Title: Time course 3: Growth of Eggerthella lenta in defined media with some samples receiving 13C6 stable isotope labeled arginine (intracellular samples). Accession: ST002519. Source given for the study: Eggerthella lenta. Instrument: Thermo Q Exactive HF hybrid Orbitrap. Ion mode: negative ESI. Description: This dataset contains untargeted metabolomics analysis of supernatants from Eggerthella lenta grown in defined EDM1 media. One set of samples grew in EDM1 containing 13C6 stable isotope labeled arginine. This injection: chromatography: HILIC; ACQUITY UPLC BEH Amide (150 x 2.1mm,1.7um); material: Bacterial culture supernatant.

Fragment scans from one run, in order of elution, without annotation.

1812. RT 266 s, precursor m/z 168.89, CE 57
61.99 | 177
122.89 | 999

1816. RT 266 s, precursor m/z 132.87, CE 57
51.83 | 10
132.87 | 999
132.90 | 20

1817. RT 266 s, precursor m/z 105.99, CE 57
60.00 | 999
61.57 | 45
69.17 | 35
105.99 | 121

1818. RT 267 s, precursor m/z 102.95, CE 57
61.11 | 484
69.16 | 563
69.55 | 572
72.69 | 455
75.54 | 434
87.93 | 999
89.93 | 690

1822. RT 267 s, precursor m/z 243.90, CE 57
61.99 | 999
89.93 | 32
103.92 | 42
197.91 | 175
215.92 | 32
243.90 | 443

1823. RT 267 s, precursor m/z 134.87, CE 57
60.90 | 10
72.56 | 11
134.83 | 18
134.87 | 999
134.89 | 17

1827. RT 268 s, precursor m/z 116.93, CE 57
54.60 | 17
58.06 | 15
60.36 | 16
63.01 | 17
69.72 | 17
73.03 | 764
77.38 | 24
92.69 | 17
99.01 | 63
99.93 | 615
104.83 | 18
116.91 | 22
116.93 | 999
117.02 | 166

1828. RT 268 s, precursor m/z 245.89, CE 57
61.99 | 999
91.92 | 22
199.90 | 132
245.90 | 311

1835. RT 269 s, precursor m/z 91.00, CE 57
55.65 | 723
55.91 | 625
66.66 | 660
68.61 | 674
68.91 | 667
71.61 | 609
91.03 | 999

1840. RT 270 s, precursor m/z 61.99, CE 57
61.99 | 999

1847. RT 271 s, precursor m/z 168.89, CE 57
61.99 | 194
122.89 | 999

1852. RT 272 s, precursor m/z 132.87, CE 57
132.84 | 10
132.87 | 999
132.90 | 15
133.07 | 11

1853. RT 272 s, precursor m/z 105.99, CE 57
56.13 | 32
58.41 | 30
60.00 | 999
85.62 | 32
105.99 | 142

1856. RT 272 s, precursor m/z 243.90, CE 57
61.99 | 999
89.93 | 29
103.92 | 47
105.92 | 23
151.91 | 25
197.91 | 178
215.92 | 23
243.90 | 354

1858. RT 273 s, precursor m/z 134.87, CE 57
50.06 | 8
77.54 | 10
87.11 | 8
107.04 | 10
128.05 | 9
134.84 | 16
134.87 | 999
134.90 | 14

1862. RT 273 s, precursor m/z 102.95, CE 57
54.41 | 345
59.53 | 319
66.32 | 332
71.30 | 363
87.93 | 999
89.93 | 444
92.75 | 379

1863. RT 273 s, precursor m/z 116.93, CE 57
71.10 | 18
73.03 | 897
74.31 | 18
96.21 | 20
99.01 | 94
99.93 | 621
116.93 | 999
117.02 | 131

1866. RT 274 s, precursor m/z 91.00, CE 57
53.13 | 956
71.43 | 909
84.37 | 999

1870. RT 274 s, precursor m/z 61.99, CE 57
61.99 | 999

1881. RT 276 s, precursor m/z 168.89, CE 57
61.99 | 183
122.89 | 999

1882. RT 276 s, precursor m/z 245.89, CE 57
61.99 | 999
199.90 | 175
245.90 | 354

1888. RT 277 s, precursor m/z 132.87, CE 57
50.15 | 11
118.79 | 11
127.40 | 12
129.75 | 13
132.84 | 13
132.87 | 999
132.90 | 12

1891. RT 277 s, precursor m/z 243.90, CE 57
61.99 | 999
89.93 | 22
103.92 | 42
105.92 | 20
151.91 | 25
197.91 | 160
215.92 | 21
243.90 | 319

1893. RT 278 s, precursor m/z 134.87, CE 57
103.04 | 7
134.84 | 15
134.87 | 999
134.90 | 18

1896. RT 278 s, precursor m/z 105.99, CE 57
60.00 | 999
61.99 | 42
95.43 | 38
105.99 | 127

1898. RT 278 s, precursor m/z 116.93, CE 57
58.24 | 21
69.14 | 21
73.03 | 639
87.76 | 22
88.29 | 21
92.58 | 20
94.31 | 19
94.34 | 20
99.01 | 53
99.93 | 717
105.96 | 24
111.92 | 20
116.93 | 999
117.02 | 107

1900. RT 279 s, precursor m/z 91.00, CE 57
59.05 | 738
60.48 | 645
62.00 | 660
68.45 | 685
81.56 | 836
81.60 | 690
84.46 | 726
90.93 | 770
91.03 | 999

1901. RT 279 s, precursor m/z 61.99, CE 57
61.99 | 999

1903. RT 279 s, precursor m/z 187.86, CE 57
61.99 | 361
99.93 | 61
115.92 | 32
141.87 | 605
159.88 | 999
187.86 | 143

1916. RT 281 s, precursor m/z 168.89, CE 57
61.99 | 205
122.89 | 999

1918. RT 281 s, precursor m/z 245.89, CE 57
61.99 | 999
88.26 | 21
91.92 | 26
121.18 | 20
153.91 | 31
199.90 | 149
245.90 | 303

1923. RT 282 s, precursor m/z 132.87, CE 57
132.84 | 14
132.87 | 999
132.90 | 13

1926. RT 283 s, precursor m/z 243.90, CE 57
61.99 | 999
103.92 | 44
151.91 | 24
197.91 | 165
243.90 | 281

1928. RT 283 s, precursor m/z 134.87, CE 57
64.99 | 8
134.83 | 18
134.87 | 999
134.89 | 13

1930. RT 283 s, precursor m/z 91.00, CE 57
51.24 | 730
57.31 | 732
75.80 | 756
77.25 | 712
84.01 | 732
91.03 | 999

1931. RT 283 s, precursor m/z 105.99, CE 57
60.00 | 999
73.07 | 45
105.99 | 114

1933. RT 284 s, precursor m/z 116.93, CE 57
73.03 | 793
78.28 | 20
78.74 | 16
99.01 | 87
99.93 | 638
116.93 | 999
117.02 | 146

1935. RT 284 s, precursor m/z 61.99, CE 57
61.99 | 999

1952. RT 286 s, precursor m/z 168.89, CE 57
61.99 | 193
122.89 | 999

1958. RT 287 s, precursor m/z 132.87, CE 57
51.05 | 8
67.07 | 8
131.04 | 9
131.15 | 9
132.84 | 21
132.87 | 999
132.89 | 10
132.90 | 10
133.07 | 16

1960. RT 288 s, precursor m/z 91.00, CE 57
56.79 | 999
78.94 | 880

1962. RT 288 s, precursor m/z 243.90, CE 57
61.99 | 999
89.93 | 25
103.92 | 36
151.91 | 23
197.91 | 141
243.90 | 293

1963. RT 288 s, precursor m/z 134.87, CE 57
50.02 | 8
64.91 | 7
74.90 | 9
92.03 | 29
93.58 | 11
113.04 | 8
134.84 | 16
134.87 | 999
134.89 | 14
135.03 | 21

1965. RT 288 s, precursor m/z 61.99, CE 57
61.99 | 999

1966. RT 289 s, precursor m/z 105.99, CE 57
57.31 | 31
60.00 | 999
69.86 | 33
82.49 | 34
105.99 | 104

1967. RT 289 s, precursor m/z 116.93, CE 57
55.63 | 19
72.33 | 22
73.03 | 788
99.01 | 77
99.93 | 683
100.93 | 33
116.93 | 999
117.02 | 178

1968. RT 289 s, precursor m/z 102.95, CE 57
87.93 | 999

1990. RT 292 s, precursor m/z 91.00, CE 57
54.49 | 999
77.88 | 988

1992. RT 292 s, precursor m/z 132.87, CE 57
66.91 | 6
73.93 | 9
132.87 | 999
132.90 | 14
133.07 | 10

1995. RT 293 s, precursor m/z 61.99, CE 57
61.99 | 999

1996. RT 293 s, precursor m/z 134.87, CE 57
104.91 | 8
134.83 | 12
134.87 | 999
134.89 | 12

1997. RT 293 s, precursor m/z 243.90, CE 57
61.99 | 999
89.93 | 25
103.92 | 35
197.91 | 165
215.92 | 24
243.90 | 352

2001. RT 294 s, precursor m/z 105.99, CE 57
57.99 | 32
60.00 | 999
74.43 | 34
84.55 | 33
93.57 | 38
105.99 | 104

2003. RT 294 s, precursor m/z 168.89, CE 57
61.99 | 198
122.89 | 999

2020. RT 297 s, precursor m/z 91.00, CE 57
57.59 | 938
72.70 | 999
82.35 | 987
89.41 | 986

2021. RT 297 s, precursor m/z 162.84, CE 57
61.99 | 123
66.71 | 16
70.21 | 17
82.53 | 19
113.27 | 21
117.61 | 18
162.84 | 999

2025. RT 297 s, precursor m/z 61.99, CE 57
61.99 | 999

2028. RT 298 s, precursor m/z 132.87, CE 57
132.84 | 13
132.87 | 999
132.90 | 12
133.07 | 13

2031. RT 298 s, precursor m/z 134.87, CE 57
72.97 | 7
107.04 | 9
134.84 | 14
134.87 | 999
135.03 | 8

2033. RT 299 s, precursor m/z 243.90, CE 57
61.99 | 999
103.92 | 39
197.91 | 205
215.92 | 28
243.90 | 418

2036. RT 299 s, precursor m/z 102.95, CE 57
87.93 | 999
89.93 | 381
98.28 | 291
102.90 | 310

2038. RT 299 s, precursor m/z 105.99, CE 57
60.00 | 999
61.46 | 39
75.46 | 38
94.80 | 37
105.99 | 132

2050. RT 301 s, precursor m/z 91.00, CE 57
52.94 | 791
54.64 | 729
54.92 | 689
57.81 | 999
58.47 | 979
58.47 | 730
58.95 | 670
60.27 | 768
62.37 | 774
62.66 | 735
65.11 | 725
66.46 | 741
68.64 | 905
70.92 | 684
76.05 | 672
76.37 | 732
77.02 | 828
77.17 | 761
78.35 | 930
80.13 | 735
88.69 | 766
90.76 | 750
